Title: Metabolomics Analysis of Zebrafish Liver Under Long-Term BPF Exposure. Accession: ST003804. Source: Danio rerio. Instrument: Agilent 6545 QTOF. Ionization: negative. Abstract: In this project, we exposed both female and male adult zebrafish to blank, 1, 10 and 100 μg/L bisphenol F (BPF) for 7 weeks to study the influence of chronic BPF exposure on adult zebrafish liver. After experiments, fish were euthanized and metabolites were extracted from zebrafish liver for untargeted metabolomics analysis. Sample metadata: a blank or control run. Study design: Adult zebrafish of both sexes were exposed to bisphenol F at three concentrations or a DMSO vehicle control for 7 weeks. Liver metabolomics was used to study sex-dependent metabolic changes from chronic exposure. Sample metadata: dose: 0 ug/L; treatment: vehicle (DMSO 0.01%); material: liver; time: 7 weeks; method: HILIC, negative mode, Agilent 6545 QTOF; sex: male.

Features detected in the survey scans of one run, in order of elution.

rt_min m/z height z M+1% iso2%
1.92 364.2 4.0e2 - - -
1.97 81.0 4.4e2 - - -
2.01 174.0 3.4e2 - - -
2.01 210.9 3.0e2 - - -
2.04 672.3 3.7e2 - - -
2.06 256.2 4.2e2 - - -
2.06 465.3 3.3e2 - - -
2.12 127.0 3.9e2 - - -
2.12 177.0 3.4e2 - - -
2.16 174.0 2.3e2 - - -
2.17 89.0 4.3e2 - - -
2.20 229.1 3.6e2 - - -
2.24 85.0 4.1e2 - - -
2.25 239.1 2.5e2 - - -
2.27 210.9 3.2e2 - - -
2.27 362.2 3.0e2 - - -
2.27 175.0 2.6e2 - - -
2.29 101.0 4.2e2 - - -
2.29 233.1 3.8e2 - - -
2.30 256.2 4.0e2 - - -
2.35 224.5 4.0e2 - - -
2.35 106.0 4.0e2 - - -
2.39 284.3 3.9e2 - - -
2.44 174.0 3.8e2 - - -
2.45 101.1 3.6e2 - - -
2.45 256.2 3.6e2 - - -
2.45 335.9 3.4e2 - - -
2.47 263.0 3.2e2 - - -
2.49 485.1 3.9e2 - - -
2.52 338.9 2.7e2 - - -
2.52 360.1 2.5e2 - - -
2.54 143.1 4.5e2 - - -
2.54 167.1 3.5e2 - - -
2.55 150.0 2.9e2 - - -
2.57 256.2 4.3e2 - - -
2.59 125.9 3.0e2 - - -
2.62 93.0 2.8e2 - - -
2.65 432.0 4.0e2 - - -
2.67 313.9 3.1e2 - - -
2.67 966.0 2.7e2 - - -
2.69 339.9 3.8e2 - - -
2.69 236.0 3.1e2 - - -
2.74 101.1 4.0e2 - - -
2.74 220.1 3.2e2 - - -
2.77 101.0 3.7e2 - - -
2.79 183.0 2.9e2 - - -
2.82 312.1 2.9e2 - - -
2.83 448.0 3.9e2 - - -
2.85 101.1 3.7e2 - - -
2.93 71.0 3.2e2 - - -
2.97 101.1 3.9e2 - - -
3.07 343.1 3.9e2 - - -
3.07 256.2 3.6e2 - - -
3.12 239.1 2.3e2 - - -
3.15 343.1 4.0e2 - - -
3.17 425.0 2.5e2 - - -
3.18 243.1 4.1e2 - - -
3.20 256.2 3.8e2 - - -
3.23 198.0 3.6e2 - - -
3.23 174.0 3.2e2 - - -
3.23 238.1 3.1e2 - - -
3.25 93.0 4.0e2 - - -
3.27 85.0 4.0e2 - - -
3.27 370.0 3.1e2 - - -
3.28 87.0 4.2e2 - - -
3.30 396.9 2.6e2 - - -
3.33 485.1 3.5e2 - - -
3.35 335.9 3.2e2 - - -
3.37 87.0 4.3e2 - - -
3.38 256.2 3.3e2 - - -
3.38 93.0 3.0e2 - - -
3.38 271.0 3.0e2 - - -
3.40 414.9 3.9e2 - - -
3.40 289.0 2.6e2 - - -
3.42 117.0 4.0e2 - - -
3.42 272.9 3.9e2 - - -
3.45 334.1 3.3e2 - - -
3.45 400.1 2.9e2 - - -
3.48 85.0 3.1e2 - - -
3.50 87.0 4.5e2 - - -
3.50 339.2 2.8e2 - - -
3.53 256.2 3.8e2 - - -
3.53 101.0 3.5e2 - - -
3.53 141.0 3.3e2 - - -
3.55 85.0 3.7e2 - - -
3.58 343.1 3.3e2 - - -
3.63 174.0 3.1e2 - - -
3.70 157.1 4.3e2 - - -
3.70 173.0 2.5e2 - - -
3.71 232.9 4.5e2 - - -
3.71 414.9 2.8e2 - - -
3.73 140.1 3.2e2 - - -
3.75 174.0 3.2e2 - - -
3.76 101.0 4.3e2 - - -
3.81 365.0 4.4e2 - - -
3.81 71.0 4.4e2 - - -
3.83 190.0 4.4e2 - - -
3.83 254.0 4.0e2 - - -
3.85 347.0 3.1e2 - - -
3.86 215.1 4.1e2 - - -
3.88 343.1 3.2e2 - - -
3.88 966.0 2.6e2 - - -
3.90 229.1 2.7e2 - - -
3.91 356.1 4.1e2 - - -
3.91 256.2 3.5e2 - - -
3.93 101.1 3.7e2 - - -
3.95 85.0 3.8e2 - - -
3.96 157.1 4.1e2 - - -
4.01 85.0 3.0e2 - - -
4.14 264.1 4.0e2 - - -
4.16 535.2 3.8e2 - - -
4.16 157.1 3.1e2 - - -
4.16 125.9 2.9e2 - - -
4.18 144.1 4.0e2 - - -
4.18 140.1 3.4e2 - - -
4.18 204.1 3.3e2 - - -
4.19 449.0 3.3e2 - - -
4.23 87.0 3.3e2 - - -
4.23 188.1 2.8e2 - - -
4.23 256.2 2.7e2 - - -
4.24 105.9 3.2e2 - - -
4.29 143.1 4.2e2 - - -
4.29 174.0 2.8e2 - - -
4.31 154.9 4.0e2 - - -
4.31 258.9 3.0e2 - - -
4.33 207.1 3.8e2 - - -
4.38 131.1 3.3e2 - - -
4.39 87.0 2.9e2 - - -
4.44 232.9 3.5e2 - - -
4.44 157.1 2.5e2 - - -
4.46 256.1 4.1e2 - - -
4.46 311.2 3.1e2 - - -
4.48 966.0 2.3e2 - - -
4.49 141.0 4.2e2 - - -
4.51 157.1 2.8e2 - - -
4.53 182.1 3.3e2 - - -
4.56 247.1 3.8e2 - - -
4.63 140.1 3.5e2 - - -
4.64 173.1 4.4e2 - - -
4.64 320.0 3.7e2 - - -
4.64 89.0 2.8e2 - - -
4.64 99.0 2.8e2 - - -
4.68 293.1 3.6e2 - - -
4.68 209.0 3.5e2 - - -
4.68 256.2 2.8e2 - - -
4.69 102.1 4.4e2 - - -
4.69 185.0 4.3e2 - - -
4.69 87.0 3.7e2 - - -
4.76 169.9 3.3e2 - - -
4.77 306.7 4.1e2 - - -
4.77 302.7 4.1e2 - - -
4.77 167.9 2.8e2 - - -
4.82 101.0 3.3e2 - - -
4.82 258.9 2.9e2 - - -
4.86 209.0 4.3e2 - - -
4.86 165.0 3.4e2 - - -
4.86 310.9 3.0e2 - - -
4.87 236.1 4.1e2 - - -
4.87 311.2 3.9e2 - - -
4.87 89.0 3.3e2 - - -
4.89 410.0 3.4e2 - - -
4.89 89.0 2.6e2 - - -
4.91 293.2 4.2e2 - - -
4.92 87.0 3.4e2 - - -
5.01 180.0 3.1e2 - - -
5.02 318.1 4.2e2 - - -
5.04 131.0 4.3e2 - - -
5.04 256.2 2.4e2 - - -
5.06 132.9 4.3e2 - - -
5.06 257.8 4.3e2 - - -
5.06 312.9 3.5e2 - - -
5.06 226.0 3.1e2 - - -
5.07 288.9 3.9e2 - - -
5.09 157.1 3.3e2 - - -
5.11 143.1 4.0e2 - - -
5.11 81.0 3.7e2 - - -
5.12 174.9 4.0e2 - - -
5.12 167.0 3.9e2 - - -
5.12 163.0 2.9e2 - - -
5.16 195.9 3.1e2 - - -
5.16 89.0 2.9e2 - - -
5.17 272.9 3.3e2 - - -
5.19 309.0 3.4e2 - - -
5.21 293.0 3.1e2 - - -
5.22 143.1 3.3e2 - - -
5.22 171.0 3.0e2 - - -
5.22 311.2 3.0e2 - - -
5.24 140.1 4.5e2 - - -
5.24 220.1 2.5e2 - - -
5.26 152.0 3.4e2 - - -
5.26 258.9 3.4e2 - - -
5.27 560.9 3.5e2 - - -
5.27 113.0 2.9e2 - - -
5.29 229.1 4.0e2 - - -
5.31 225.1 4.1e2 - - -
5.31 101.0 3.8e2 - - -
5.31 187.1 3.7e2 - - -
5.32 279.1 3.3e2 - - -
5.34 89.0 4.2e2 - - -
5.37 391.2 4.0e2 - - -
